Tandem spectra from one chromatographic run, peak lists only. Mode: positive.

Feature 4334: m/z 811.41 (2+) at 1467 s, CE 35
m/z 308.21[4]; 421.27[3]; 439.10[4]; 497.89[2]; 533.59[2]; 538.26[2]; 657.54[2]; 665.72[15]; 666.43[23]; 671.95[3]; 680.04[89]; 680.94[21]; 722.67[24]; 723.41[3]; 727.68[12]; 728.45[5]; 736.26[52]; 736.93[100]; 737.93[5]; 780.16[2]; 788.23[18]; 789.06[6]; 793.23[5]; 793.92[6]; 994.36[4]; 995.34[5]; 1065.42[8]; 1066.42[9]; 1067.53[4]; 1164.42[23]; 1165.47[27]; 1166.58[8]; 1221.39[12]; 1222.39[16]; 1223.45[6]; 1359.69[2]

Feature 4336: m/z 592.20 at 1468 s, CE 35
m/z 177.08[29]; 344.12[100]; 416.24[4]

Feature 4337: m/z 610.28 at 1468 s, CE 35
m/z 174.16[4]; 192.11[2]; 195.11[17]; 196.18[2]; 224.32[3]; 236.14[10]; 237.18[1]; 322.22[1]; 333.11[1]; 334.20[1]; 336.30[3]; 337.26[2]; 348.31[2]; 354.24[2]; 365.19[13]; 366.21[5]; 368.22[10]; 369.20[3]; 380.35[2]; 397.17[96]; 398.22[25]; 404.22[2]; 413.33[2]; 434.29[3]; 435.48[2]; 436.18[10]; 437.13[3]; 448.16[100]; 449.26[27]; 577.20[22]; 578.32[9]; 580.13[1]; 591.10[3]; 592.21[4]; 593.11[1]

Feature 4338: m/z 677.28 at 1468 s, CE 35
m/z 337.19[1]; 357.24[1]; 369.31[1]; 490.25[6]; 492.19[3]; 506.25[2]; 512.22[1]; 520.21[37]; 522.26[100]; 538.07[4]; 641.13[3]; 645.11[9]; 659.15[5]

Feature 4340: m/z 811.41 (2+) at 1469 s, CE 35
m/z 308.17[5]; 421.27[2]; 439.23[2]; 456.13[4]; 510.20[2]; 538.27[2]; 665.76[17]; 666.53[21]; 671.03[5]; 671.82[3]; 680.00[100]; 680.94[21]; 722.63[24]; 723.39[4]; 727.59[7]; 728.35[4]; 736.27[73]; 736.90[95]; 737.83[6]; 788.04[21]; 788.95[5]; 793.06[13]; 793.99[6]; 994.37[8]; 995.40[6]; 1065.35[14]; 1066.38[10]; 1067.35[3]; 1136.52[2]; 1164.47[28]; 1165.54[22]; 1166.59[6]; 1221.49[12]; 1222.46[12]; 1223.63[3]; 1359.71[2]

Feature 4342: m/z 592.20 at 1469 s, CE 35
m/z 177.18[27]; 344.16[100]; 416.21[5]

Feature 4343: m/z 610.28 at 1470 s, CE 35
m/z 174.19[4]; 192.21[2]; 195.11[18]; 196.11[1]; 214.90[1]; 224.09[4]; 236.23[9]; 237.11[1]; 322.17[1]; 333.30[1]; 336.45[2]; 337.24[2]; 338.17[1]; 348.27[3]; 365.19[14]; 366.29[5]; 368.23[11]; 369.24[2]; 380.11[2]; 397.22[100]; 398.33[25]; 404.11[2]; 413.21[2]; 434.29[4]; 435.17[1]; 436.13[14]; 437.11[4]; 448.19[99]; 449.19[23]; 560.34[1]; 577.18[26]; 578.30[10]; 591.22[2]; 592.31[3]

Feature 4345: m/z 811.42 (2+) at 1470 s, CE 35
m/z 308.19[4]; 421.20[2]; 456.20[2]; 538.30[3]; 658.27[2]; 666.07[20]; 667.03[7]; 671.48[2]; 680.06[67]; 680.79[13]; 681.45[4]; 722.59[18]; 723.34[6]; 727.65[6]; 728.39[4]; 736.56[100]; 737.40[23]; 780.40[3]; 788.07[15]; 788.90[5]; 793.18[7]; 794.04[3]; 994.40[5]; 995.38[3]; 996.43[2]; 1065.35[10]; 1066.37[6]; 1067.48[3]; 1148.40[2]; 1164.42[18]; 1165.50[19]; 1166.50[5]; 1221.50[8]; 1222.47[12]; 1223.43[4]; 1359.62[2]

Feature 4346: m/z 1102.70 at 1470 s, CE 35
m/z 339.14[10]; 340.24[3]; 357.26[2]; 358.20[2]; 367.16[4]; 372.15[3]; 391.27[4]; 422.14[2]; 485.30[24]; 486.25[24]; 487.32[9]; 504.35[6]; 607.19[10]; 608.25[10]; 619.65[4]; 620.61[3]; 633.07[2]; 647.37[21]; 648.28[29]; 665.17[75]; 666.30[100]; 746.37[4]; 834.32[4]; 835.36[3]; 857.49[3]; 859.38[3]; 860.37[3]; 875.73[4]; 892.21[11]; 893.34[12]; 971.46[9]; 989.28[6]; 1043.69[14]; 1044.47[16]; 1083.81[9]; 1084.61[28]

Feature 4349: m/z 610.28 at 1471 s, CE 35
m/z 174.25[4]; 192.21[1]; 195.09[17]; 196.23[1]; 224.12[3]; 236.06[8]; 237.10[1]; 242.19[1]; 336.16[3]; 337.15[2]; 348.22[3]; 355.15[1]; 365.20[13]; 366.25[5]; 368.21[13]; 369.24[2]; 380.28[2]; 397.19[100]; 398.20[26]; 413.27[1]; 434.08[3]; 435.55[2]; 436.20[11]; 437.25[2]; 448.16[96]; 449.22[23]; 560.21[2]; 577.20[24]; 578.25[9]; 591.26[2]; 592.18[3]

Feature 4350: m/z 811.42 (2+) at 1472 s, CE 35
m/z 308.20[3]; 421.26[3]; 439.31[2]; 538.36[2]; 555.07[2]; 611.19[2]; 666.07[21]; 666.83[4]; 671.14[3]; 679.73[32]; 680.44[46]; 681.40[3]; 682.53[2]; 722.61[18]; 723.49[5]; 727.66[5]; 728.39[3]; 736.55[100]; 737.44[14]; 779.49[2]; 788.01[12]; 788.74[4]; 793.14[10]; 794.02[5]; 994.37[5]; 995.51[4]; 1065.41[10]; 1066.43[5]; 1067.40[2]; 1136.63[2]; 1164.39[17]; 1165.39[15]; 1166.44[4]; 1221.45[9]; 1222.46[8]; 1223.52[2]

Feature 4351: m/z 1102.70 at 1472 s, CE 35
m/z 339.07[7]; 340.24[3]; 372.27[4]; 391.19[7]; 392.27[2]; 485.28[15]; 486.28[16]; 487.35[7]; 504.31[4]; 505.30[6]; 514.20[4]; 536.12[6]; 598.09[2]; 599.41[4]; 607.11[10]; 608.21[14]; 633.49[3]; 647.18[21]; 648.31[25]; 665.19[72]; 666.19[100]; 713.36[4]; 730.33[3]; 746.28[5]; 747.05[2]; 834.09[3]; 835.17[3]; 858.59[3]; 874.38[3]; 892.33[6]; 893.38[6]; 971.42[9]; 989.51[4]; 1044.28[33]; 1074.40[3]; 1084.44[47]

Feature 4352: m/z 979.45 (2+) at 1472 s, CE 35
m/z 328.09[24]; 427.93[10]; 517.41[35]; 553.56[34]; 643.20[22]; 671.44[34]; 689.15[22]; 713.31[25]; 815.12[31]; 881.01[29]; 906.52[61]; 945.12[18]; 947.18[26]; 1147.53[12]; 1173.01[45]; 1237.15[54]; 1237.92[62]; 1373.67[93]; 1522.29[100]; 1872.90[77]

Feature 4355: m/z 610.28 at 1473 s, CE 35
m/z 174.24[3]; 192.20[2]; 195.12[18]; 196.16[2]; 215.14[1]; 224.28[3]; 236.15[8]; 237.21[1]; 322.14[1]; 333.21[1]; 334.16[1]; 336.30[3]; 337.34[1]; 348.20[2]; 353.27[1]; 365.19[13]; 366.30[5]; 368.17[14]; 369.29[3]; 380.26[2]; 397.18[100]; 398.24[25]; 404.24[2]; 413.30[2]; 434.27[3]; 436.05[14]; 437.17[4]; 448.22[99]; 449.20[25]; 560.26[1]; 577.25[24]; 578.27[9]; 591.19[2]; 592.19[3]; 593.23[1]

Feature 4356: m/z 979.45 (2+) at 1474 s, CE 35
m/z 479.13[45]; 509.39[100]; 544.18[28]; 555.32[24]; 641.13[14]; 654.38[22]; 656.89[17]; 682.37[16]; 767.31[14]; 768.43[69]; 816.64[29]

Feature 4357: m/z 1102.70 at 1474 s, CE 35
m/z 339.22[10]; 340.19[2]; 356.99[4]; 358.07[2]; 391.21[7]; 485.31[22]; 486.19[20]; 487.38[9]; 504.30[5]; 505.37[7]; 515.24[2]; 536.24[3]; 537.26[2]; 598.62[3]; 607.22[10]; 608.27[10]; 620.34[3]; 633.29[3]; 638.44[3]; 647.27[17]; 648.28[28]; 665.36[100]; 666.32[79]; 746.40[6]; 860.47[4]; 873.73[2]; 874.35[2]; 875.36[2]; 891.42[3]; 892.33[16]; 893.23[6]; 971.43[5]; 989.49[7]; 1044.36[29]; 1083.89[12]; 1084.51[42]

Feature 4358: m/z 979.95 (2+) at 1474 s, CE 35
m/z 347.19[13]; 359.34[12]; 479.50[8]; 587.45[14]; 673.04[13]; 710.18[14]; 714.09[12]; 785.08[21]; 799.02[15]; 818.47[29]; 857.72[10]; 936.39[12]; 951.21[97]; 951.88[5]; 954.63[13]; 1007.26[100]; 1472.97[12]; 1501.48[10]

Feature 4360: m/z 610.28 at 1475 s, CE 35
m/z 174.18[3]; 192.10[3]; 195.17[18]; 196.12[2]; 215.28[1]; 224.22[3]; 236.23[8]; 242.15[1]; 254.18[1]; 336.21[2]; 337.23[2]; 348.26[2]; 354.19[2]; 365.27[16]; 366.30[6]; 368.18[14]; 369.10[2]; 380.23[2]; 397.21[98]; 398.27[27]; 404.28[3]; 413.22[1]; 434.20[3]; 435.57[2]; 436.19[15]; 437.25[3]; 448.18[100]; 449.19[23]; 577.21[23]; 578.23[9]; 591.21[2]; 592.21[4]; 593.27[1]

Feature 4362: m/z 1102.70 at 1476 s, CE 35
m/z 339.15[10]; 357.30[3]; 391.32[4]; 485.24[23]; 486.30[22]; 487.28[8]; 504.20[4]; 505.18[3]; 515.28[4]; 599.24[4]; 607.23[6]; 608.17[14]; 632.19[2]; 633.23[4]; 637.35[3]; 638.35[2]; 647.25[15]; 648.32[29]; 665.17[80]; 666.18[100]; 745.46[3]; 746.38[4]; 834.41[3]; 835.27[6]; 860.28[3]; 874.63[3]; 875.46[2]; 891.72[4]; 892.40[7]; 893.33[3]; 971.09[3]; 989.45[6]; 1043.28[3]; 1044.37[28]; 1074.55[2]; 1084.40[43]

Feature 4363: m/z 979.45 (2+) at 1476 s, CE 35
m/z 327.08[4]; 330.98[14]; 347.36[15]; 359.08[15]; 389.17[20]; 479.11[14]; 654.41[4]; 678.04[7]; 706.01[11]; 719.78[7]; 776.29[4]; 780.80[5]; 798.94[19]; 803.35[3]; 816.87[100]; 817.68[2]; 893.84[10]; 918.30[33]; 943.55[9]; 948.55[9]; 961.13[3]; 1231.33[4]; 1279.37[51]

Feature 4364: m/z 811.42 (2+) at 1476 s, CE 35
m/z 308.26[6]; 421.20[2]; 439.19[4]; 456.22[2]; 538.25[4]; 609.23[3]; 665.80[16]; 666.45[27]; 671.85[3]; 680.07[100]; 681.00[18]; 714.20[3]; 722.64[27]; 723.39[9]; 727.76[8]; 728.45[3]; 736.31[69]; 736.95[92]; 737.88[4]; 780.46[3]; 787.75[10]; 788.48[18]; 793.08[9]; 793.90[7]; 994.37[8]; 995.51[4]; 1065.38[12]; 1066.44[9]; 1067.42[3]; 1137.44[4]; 1164.41[25]; 1165.49[26]; 1166.46[9]; 1221.43[14]; 1222.47[10]; 1223.41[4]

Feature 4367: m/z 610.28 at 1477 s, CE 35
m/z 174.21[3]; 192.22[2]; 195.22[16]; 196.15[2]; 224.15[2]; 236.16[9]; 237.30[1]; 322.23[1]; 333.18[1]; 336.30[2]; 337.29[2]; 348.32[1]; 349.33[1]; 353.16[1]; 354.16[1]; 365.18[13]; 366.19[4]; 368.13[11]; 369.24[2]; 380.15[2]; 397.19[100]; 398.30[20]; 404.19[2]; 413.30[2]; 434.30[2]; 436.11[13]; 437.11[2]; 448.11[100]; 449.14[21]; 560.16[2]; 577.26[21]; 578.30[9]; 591.23[3]; 592.25[3]

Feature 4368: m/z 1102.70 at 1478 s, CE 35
m/z 339.15[5]; 340.24[4]; 357.18[3]; 372.11[3]; 391.34[3]; 485.30[14]; 486.21[17]; 487.25[6]; 504.23[8]; 505.36[4]; 514.33[3]; 515.27[3]; 536.31[3]; 607.33[8]; 608.29[8]; 619.36[2]; 633.24[3]; 638.33[3]; 647.32[21]; 648.34[24]; 650.51[2]; 665.23[72]; 666.24[100]; 746.22[2]; 834.36[5]; 835.29[4]; 860.32[5]; 874.53[3]; 892.38[7]; 893.37[3]; 971.19[8]; 989.43[5]; 1044.37[18]; 1074.63[4]; 1083.72[2]; 1084.61[32]

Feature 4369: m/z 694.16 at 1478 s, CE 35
m/z 210.30[10]; 233.04[9]; 283.18[22]; 297.07[10]; 337.50[15]; 355.31[9]; 359.22[12]; 408.86[15]; 427.27[35]; 428.31[15]; 444.62[17]; 445.42[39]; 446.39[13]; 484.71[14]; 504.20[10]; 511.42[13]; 517.34[16]; 521.87[11]; 524.97[10]; 536.07[19]; 537.43[12]; 542.19[10]; 550.55[13]; 551.19[13]; 565.37[9]; 571.59[19]; 577.46[9]; 595.38[95]; 596.32[18]; 613.37[17]; 643.93[31]; 658.08[19]; 661.12[54]; 662.27[39]; 674.98[100]; 676.09[56]

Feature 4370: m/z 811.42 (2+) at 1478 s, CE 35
m/z 290.27[1]; 308.19[4]; 421.16[2]; 439.40[3]; 456.22[1]; 538.44[1]; 609.37[2]; 666.03[22]; 667.13[5]; 671.20[2]; 680.09[63]; 680.94[15]; 722.68[20]; 723.53[4]; 727.74[5]; 728.68[3]; 736.63[100]; 737.46[20]; 788.19[16]; 788.92[3]; 789.53[1]; 793.27[6]; 794.20[3]; 966.89[1]; 994.28[3]; 995.36[4]; 1065.35[7]; 1066.40[8]; 1067.42[2]; 1137.43[2]; 1164.42[14]; 1165.48[20]; 1166.45[5]; 1221.47[8]; 1222.49[11]; 1223.55[3]

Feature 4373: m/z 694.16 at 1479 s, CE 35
m/z 236.10[6]; 283.30[5]; 337.03[11]; 371.15[7]; 373.32[6]; 391.11[7]; 397.58[5]; 409.32[24]; 413.53[6]; 427.37[50]; 431.98[5]; 445.30[55]; 446.47[5]; 482.12[6]; 499.70[16]; 503.77[8]; 536.24[17]; 537.16[17]; 550.32[8]; 562.18[5]; 563.02[10]; 564.05[17]; 585.54[11]; 595.42[47]; 596.57[14]; 613.66[6]; 625.31[12]; 643.18[5]; 644.40[25]; 657.20[20]; 658.51[10]; 661.08[36]; 662.06[17]; 675.10[100]; 676.19[55]; 685.31[6]

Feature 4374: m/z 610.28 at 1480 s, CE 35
m/z 174.18[3]; 192.23[2]; 195.17[17]; 196.19[2]; 224.25[3]; 236.16[10]; 237.18[1]; 242.23[1]; 287.95[1]; 322.05[1]; 336.11[3]; 337.22[2]; 348.17[2]; 354.30[2]; 365.27[14]; 366.23[5]; 368.15[12]; 369.24[3]; 380.14[2]; 397.22[100]; 398.20[25]; 404.24[2]; 413.18[1]; 434.20[3]; 436.09[13]; 437.22[3]; 448.15[96]; 449.19[22]; 560.25[1]; 577.20[24]; 578.28[7]; 591.27[2]; 592.29[3]

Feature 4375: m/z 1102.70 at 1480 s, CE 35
m/z 339.16[9]; 340.22[5]; 357.25[4]; 372.40[5]; 391.17[4]; 485.31[21]; 486.23[16]; 487.16[6]; 504.18[5]; 505.38[6]; 515.18[3]; 536.02[6]; 599.44[4]; 607.25[7]; 608.30[7]; 633.31[5]; 637.43[5]; 647.26[22]; 648.17[26]; 665.21[80]; 666.34[100]; 746.35[3]; 834.24[3]; 835.29[5]; 860.23[3]; 874.19[4]; 875.23[3]; 876.57[4]; 892.44[7]; 893.37[6]; 971.30[7]; 989.48[7]; 1043.90[3]; 1044.51[24]; 1083.56[7]; 1084.61[37]

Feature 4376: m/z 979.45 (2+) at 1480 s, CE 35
m/z 370.30[27]; 479.02[69]; 514.11[49]; 524.25[18]; 537.11[100]; 608.36[49]; 692.86[22]; 760.58[31]; 786.23[56]; 803.28[20]; 833.10[38]; 913.24[49]; 929.23[21]; 935.44[71]; 961.35[93]; 962.50[22]; 1206.79[38]

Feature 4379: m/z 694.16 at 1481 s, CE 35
m/z 223.47[8]; 329.20[14]; 351.47[8]; 381.23[23]; 408.85[13]; 427.25[68]; 428.06[22]; 445.22[40]; 446.22[23]; 453.36[5]; 472.97[5]; 521.53[7]; 522.97[13]; 532.49[6]; 536.09[37]; 537.10[5]; 549.78[9]; 577.48[8]; 595.38[100]; 596.45[13]; 598.79[8]; 599.81[6]; 613.34[20]; 615.12[5]; 616.72[6]; 617.64[15]; 626.23[7]; 631.11[6]; 644.11[20]; 659.17[7]; 661.24[34]; 662.04[10]; 664.69[6]; 666.43[6]; 675.19[58]; 676.21[31]

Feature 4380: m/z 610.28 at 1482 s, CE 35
m/z 174.17[3]; 192.18[2]; 195.12[17]; 196.18[1]; 224.20[4]; 236.16[9]; 334.31[1]; 336.16[2]; 337.17[2]; 348.31[2]; 365.19[12]; 366.17[6]; 368.23[11]; 369.30[2]; 380.25[2]; 397.19[94]; 398.23[24]; 404.22[1]; 413.37[2]; 434.27[3]; 435.36[1]; 436.20[12]; 437.22[2]; 448.18[100]; 449.18[24]; 560.14[1]; 577.24[23]; 578.29[9]; 591.20[3]; 592.24[4]

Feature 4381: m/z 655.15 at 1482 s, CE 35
m/z 297.11[1]; 314.19[4]; 331.10[5]; 332.10[4]; 347.09[100]; 523.04[25]

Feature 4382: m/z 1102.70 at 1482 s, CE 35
m/z 339.30[14]; 340.36[3]; 357.29[3]; 391.29[5]; 484.66[3]; 485.35[15]; 486.23[17]; 487.26[8]; 504.23[9]; 505.22[6]; 514.16[5]; 515.28[6]; 536.18[3]; 598.25[4]; 607.20[11]; 608.24[8]; 633.21[4]; 647.20[21]; 648.22[27]; 665.23[83]; 666.25[100]; 746.34[4]; 834.01[3]; 835.28[3]; 875.28[4]; 891.55[3]; 892.45[10]; 893.33[7]; 970.77[3]; 971.47[5]; 988.98[5]; 1043.22[3]; 1044.42[28]; 1074.60[4]; 1083.95[14]; 1084.58[42]

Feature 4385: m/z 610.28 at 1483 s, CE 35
m/z 174.13[3]; 192.23[2]; 195.10[17]; 196.15[2]; 224.17[3]; 236.13[9]; 237.15[1]; 242.20[1]; 336.25[2]; 337.24[2]; 348.19[2]; 354.22[1]; 365.15[13]; 366.28[5]; 368.15[11]; 369.29[2]; 380.13[2]; 397.21[100]; 398.25[22]; 404.16[2]; 413.21[2]; 434.21[3]; 436.09[15]; 437.18[3]; 448.18[100]; 449.23[24]; 560.16[2]; 577.20[23]; 578.30[9]; 591.24[2]; 592.32[3]

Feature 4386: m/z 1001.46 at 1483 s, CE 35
m/z 526.17[36]; 576.90[19]; 629.11[56]; 674.06[56]; 705.32[35]; 711.29[19]; 719.30[78]; 728.33[25]; 807.25[60]; 812.93[100]; 870.07[21]; 873.35[75]; 923.61[37]; 941.55[46]

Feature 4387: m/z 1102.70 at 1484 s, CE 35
m/z 339.16[7]; 340.21[2]; 357.18[3]; 372.37[4]; 373.23[2]; 391.12[2]; 392.41[3]; 485.21[14]; 486.18[14]; 487.12[3]; 504.30[4]; 505.38[2]; 514.14[5]; 537.00[2]; 599.22[2]; 607.22[12]; 608.24[7]; 620.29[3]; 632.30[4]; 633.13[2]; 647.24[16]; 648.28[29]; 665.22[63]; 666.18[100]; 745.50[2]; 834.13[4]; 860.26[2]; 891.70[4]; 892.43[8]; 893.26[5]; 971.36[3]; 989.54[3]; 1044.19[27]; 1074.48[3]; 1083.95[5]; 1084.58[28]

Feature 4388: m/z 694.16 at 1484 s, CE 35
m/z 295.41[10]; 311.49[9]; 337.38[13]; 377.47[13]; 392.47[16]; 427.27[45]; 445.20[58]; 446.29[12]; 496.24[13]; 497.29[13]; 504.28[13]; 509.26[16]; 517.35[11]; 518.04[11]; 521.32[25]; 535.18[12]; 536.10[70]; 537.23[44]; 550.29[21]; 556.18[12]; 577.90[12]; 595.48[100]; 613.40[13]; 615.85[29]; 626.31[10]; 643.20[49]; 644.25[45]; 657.24[18]; 658.31[32]; 661.06[93]; 662.05[42]; 664.58[14]; 666.14[17]; 675.06[55]; 676.08[86]; 677.33[18]

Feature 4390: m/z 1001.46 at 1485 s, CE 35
m/z 395.26[39]; 424.99[99]; 435.34[32]; 448.30[86]; 509.33[33]; 541.03[18]; 623.27[35]; 772.50[30]; 807.13[24]; 831.07[88]; 832.58[63]; 845.13[33]; 865.52[47]; 880.63[57]; 916.33[52]; 970.94[100]; 972.57[42]; 982.93[31]

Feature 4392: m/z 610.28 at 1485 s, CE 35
m/z 174.07[3]; 192.22[2]; 195.07[18]; 196.23[2]; 215.16[1]; 224.25[3]; 236.12[11]; 322.12[1]; 336.18[2]; 337.19[1]; 348.18[3]; 365.16[14]; 366.18[5]; 368.18[12]; 369.21[3]; 380.28[1]; 397.21[100]; 398.29[24]; 404.20[2]; 413.23[2]; 434.16[3]; 436.10[11]; 437.23[3]; 448.18[100]; 449.20[21]; 560.25[2]; 577.19[21]; 578.30[7]; 591.30[2]; 592.21[3]

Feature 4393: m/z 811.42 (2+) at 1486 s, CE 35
m/z 308.31[3]; 439.32[2]; 456.28[2]; 538.32[2]; 657.43[2]; 665.77[13]; 666.50[15]; 671.10[2]; 671.90[2]; 680.04[72]; 680.90[11]; 681.88[1]; 722.58[21]; 723.46[3]; 727.36[3]; 728.16[7]; 736.57[100]; 737.44[15]; 780.31[3]; 788.05[18]; 789.05[3]; 792.80[3]; 793.61[8]; 994.31[5]; 995.31[3]; 1065.38[9]; 1066.41[7]; 1067.37[1]; 1164.49[20]; 1165.47[14]; 1166.42[5]; 1221.47[13]; 1222.50[9]; 1223.55[2]; 1358.57[1]; 1359.58[2]

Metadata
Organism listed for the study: Spinacia oleracea
Mass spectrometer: LTQ-FT (Thermo Fisher Scientific)
Sample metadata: cultivar: Kurohaminstarland; organism: Spinacia oleracea; treatment: UV cut film; tissue: leaf
Accession: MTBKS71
